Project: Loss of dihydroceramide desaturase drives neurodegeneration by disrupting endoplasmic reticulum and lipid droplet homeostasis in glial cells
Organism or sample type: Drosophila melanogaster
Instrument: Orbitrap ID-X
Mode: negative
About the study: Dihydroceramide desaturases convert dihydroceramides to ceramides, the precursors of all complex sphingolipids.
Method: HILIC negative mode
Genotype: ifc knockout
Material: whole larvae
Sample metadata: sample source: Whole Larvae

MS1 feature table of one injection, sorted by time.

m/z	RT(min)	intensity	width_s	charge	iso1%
251.104	1.22	1.5e4	3	-	-
215.093	1.22	1.4e4	7	-	-
139.051	1.22	1.4e4	5	-	-
409.236	1.22	1.2e4	2	-	-
425.111	1.22	1.2e4	4	-	-
208.062	1.23	1.5e5	2	-	-
437.214	1.23	1.5e5	2	-	-
131.071	1.23	1.4e5	2	-	-
130.051	1.23	1.2e5	2	-	-
554.310	1.23	1.2e5	2	1	21
160.061	1.23	1.2e5	2	-	-
201.113	1.23	1.1e5	2	-	-
339.157	1.23	9.6e4	2	-	-
221.093	1.23	9.1e4	2	-	-
582.343	1.23	7.8e4	3	1	42
146.082	1.23	7.7e4	2	-	-
173.488	1.23	7.0e4	3	-	-
179.046	1.23	6.1e4	2	-	-
145.051	1.23	6.0e4	2	-	-
243.081	1.23	5.9e4	1	-	-
244.130	1.23	5.6e4	2	-	-
243.124	1.23	5.1e4	2	-	-
528.295	1.23	4.1e4	2	-	-
487.650	1.23	4.1e4	2	2	52
99.045	1.23	4.1e4	2	-	-
96.970	1.23	4.1e4	2	-	-
204.088	1.23	4.0e4	2	-	-
318.109	1.23	3.8e4	2	-	-
78.959	1.23	3.7e4	3	-	-
222.077	1.23	3.6e4	2	-	-
258.146	1.23	3.4e4	2	-	-
116.035	1.23	3.4e4	8	-	-
100.053	1.23	3.2e4	1	-	-
267.147	1.23	3.1e4	2	-	-
486.643	1.23	2.8e4	1	-	-
245.140	1.23	2.7e4	2	-	-
337.142	1.23	2.6e4	2	-	-
311.126	1.23	2.5e4	2	-	-
407.220	1.23	2.4e4	2	-	-
747.675	1.23	2.2e4	3	-	-
225.088	1.23	2.2e4	3	-	-
268.094	1.23	2.1e4	2	-	-
215.129	1.23	2.1e4	2	-	-
748.344	1.23	2.1e4	2	-	-
252.088	1.23	1.7e4	3	-	-
165.032	1.23	1.6e4	3	-	-
134.008	1.23	1.5e4	1	-	-
229.072	1.23	1.5e4	4	-	-
219.087	1.23	1.5e4	3	-	-
215.104	1.23	1.5e4	3	-	-
94.030	1.23	1.3e4	12	-	-
473.635	1.23	1.1e4	2	-	-
179.035	1.24	8.1e4	3	-	-
231.006	1.24	6.3e4	3	-	-
316.121	1.24	5.0e4	2	-	-
129.019	1.24	4.1e4	2	-	-
101.024	1.24	4.0e4	3	-	-
455.319	1.24	2.9e4	2	-	-
107.050	1.24	2.5e4	3	-	-
500.659	1.24	2.3e4	2	-	-
135.027	1.24	2.2e4	2	-	-
293.115	1.24	1.9e4	2	-	-
281.099	1.24	1.7e4	2	-	-
217.083	1.24	1.5e4	2	-	-
315.124	1.24	1.5e4	2	-	-
324.194	1.24	1.4e4	3	-	-
86.025	1.24	1.3e4	3	-	-
221.012	1.24	3.1e4	3	-	-
217.108	1.24	2.9e4	4	-	-
71.014	1.24	2.6e4	4	-	-
123.045	1.24	1.8e4	3	-	-
259.130	1.24	1.7e4	3	-	-
195.079	1.24	1.4e4	2	-	-
111.056	1.24	1.4e4	4	-	-
155.046	1.24	1.3e4	5	-	-
181.051	1.25	8.9e4	4	-	-
714.511	1.25	2.6e4	8	-	-
119.035	1.25	1.6e4	5	-	-
686.479	1.26	2.4e4	12	-	-
291.104	1.26	2.1e4	2	-	-
127.076	1.26	1.5e4	2	-	-
100.004	1.26	1.2e4	3	-	-
292.100	1.27	8.5e4	2	1	12
114.020	1.27	4.5e4	3	-	-
224.057	1.27	3.8e4	3	1	7
171.066	1.27	2.8e4	3	-	-
110.976	1.27	2.1e4	11	-	-
688.494	1.27	1.7e4	10	-	-
323.125	1.27	1.3e4	3	-	-
173.082	1.27	1.2e5	2	1	7
146.046	1.27	2.6e4	6	-	-
129.019	1.28	3.2e4	4	-	-
185.022	1.29	1.2e5	4	1	3
147.030	1.29	2.6e4	10	-	-
97.041	1.30	1.1e5	7	1	4
166.054	1.30	9.7e4	4	-	-
175.061	1.30	3.3e4	13	1	9
141.031	1.30	2.7e4	5	-	-
230.059	1.30	2.6e4	10	-	-
123.045	1.30	1.9e4	2	-	-
115.004	1.30	1.5e4	6	-	-
88.041	1.31	9.2e4	5	-	-
73.030	1.31	6.0e4	1	-	-
818.558	1.33	5.7e4	13	1	46
73.030	1.33	4.5e4	5	-	-
686.478	1.33	1.5e4	5	-	-
179.056	1.33	1.3e4	8	-	-
792.541	1.36	3.9e4	11	-	-
791.530	1.37	2.5e4	11	-	-
820.571	1.37	1.5e4	11	1	39
141.021	1.38	3.3e4	3	-	-
764.510	1.38	2.5e4	9	1	39
144.045	1.39	6.9e4	5	-	-
121.029	1.39	4.7e4	7	-	-
793.545	1.39	1.8e4	8	1	23
88.040	1.40	8.5e4	14	-	-
790.527	1.41	5.5e4	10	-	-
131.035	1.42	4.6e4	13	-	-
87.045	1.42	4.3e4	6	-	-
764.511	1.44	1.8e4	11	1	43
793.545	1.44	1.1e4	11	-	-
76.970	1.46	8.3e4	5	-	-
143.108	1.46	6.5e4	7	-	-
87.045	1.46	4.1e4	7	-	-
90.010	1.46	3.3e4	2	-	-
98.025	1.46	3.3e4	10	-	-
130.041	1.47	1.5e4	7	-	-
108.996	1.48	1.1e5	14	-	-
135.945	1.48	8.4e4	13	-	-
130.931	1.48	2.3e4	13	-	-
791.530	1.48	1.3e4	8	-	-
128.035	1.49	1.3e5	3	-	-
143.108	1.50	8.2e4	3	1	9
129.092	1.50	2.9e4	8	1	9
96.977	1.50	2.6e4	31	-	-
144.045	1.51	9.6e4	6	-	-
92.025	1.51	5.6e4	5	-	-
115.076	1.51	4.1e4	10	1	6
105.046	1.51	1.2e4	12	-	-
116.929	1.52	4.7e4	3	-	-
110.940	1.52	4.1e4	6	-	-
109.942	1.53	1.4e4	6	-	-
76.970	1.54	7.8e4	8	-	-
143.108	1.54	6.4e4	4	-	-
90.010	1.54	4.2e4	6	-	-
107.025	1.55	4.8e4	8	-	-
98.025	1.55	3.5e4	6	-	-
99.020	1.55	5.4e4	5	-	-
258.921	1.55	1.2e4	11	-	-
157.052	1.56	2.9e4	4	-	-
130.041	1.56	2.8e4	6	-	-
257.078	1.56	1.8e4	8	-	-
172.958	1.56	1.5e4	14	-	-
88.041	1.57	7.7e4	2	-	-
97.041	1.57	5.6e4	16	-	-
112.986	1.57	3.4e4	4	-	-
126.905	1.57	2.5e4	7	-	-
133.051	1.58	2.7e4	12	-	-
107.025	1.59	5.3e4	3	-	-
166.054	1.60	1.6e5	15	1	5
141.021	1.60	6.6e4	8	-	-
165.019	1.60	4.6e4	11	1	10
117.929	1.60	2.9e4	4	-	-
792.543	1.60	1.6e4	6	-	-
159.031	1.61	4.1e4	9	1	11
311.169	1.61	1.7e4	5	-	-
818.559	1.61	1.6e4	6	-	-
714.509	1.61	1.3e4	9	1	48
157.052	1.63	6.2e4	4	-	-
121.041	1.64	6.4e4	14	-	-
112.052	1.65	6.7e4	13	-	-
76.970	1.65	6.6e4	2	-	-
157.052	1.65	6.5e4	2	-	-
159.031	1.65	4.8e4	4	-	-
208.098	1.65	4.7e4	9	1	16
222.044	1.65	4.4e4	7	1	10
433.115	1.65	1.8e4	5	1	24
162.023	1.65	1.6e4	7	-	-
128.035	1.67	1.6e5	3	-	-
154.947	1.67	1.7e4	13	-	-
92.025	1.68	1.4e5	9	-	-
171.066	1.68	4.7e4	8	1	10
127.076	1.68	2.3e4	8	-	-
339.199	1.68	1.2e4	12	-	-
277.123	1.68	4.7e4	7	-	-
110.940	1.69	1.7e5	11	-	-
146.951	1.69	1.3e4	10	-	-
73.029	1.70	5.8e4	3	-	-
109.942	1.70	5.8e4	10	-	-
95.025	1.70	4.0e4	14	-	-
120.057	1.70	2.7e4	12	-	-
157.052	1.71	8.3e4	2	-	-
100.023	1.71	5.0e4	7	-	-
216.064	1.71	2.1e4	13	-	-
91.030	1.71	1.6e5	18	-	-
116.934	1.71	8.2e4	10	-	-
107.025	1.71	6.2e4	7	-	-
130.041	1.71	4.5e4	11	-	-
190.074	1.71	1.5e4	5	-	-
129.019	1.72	1.1e5	2	-	-
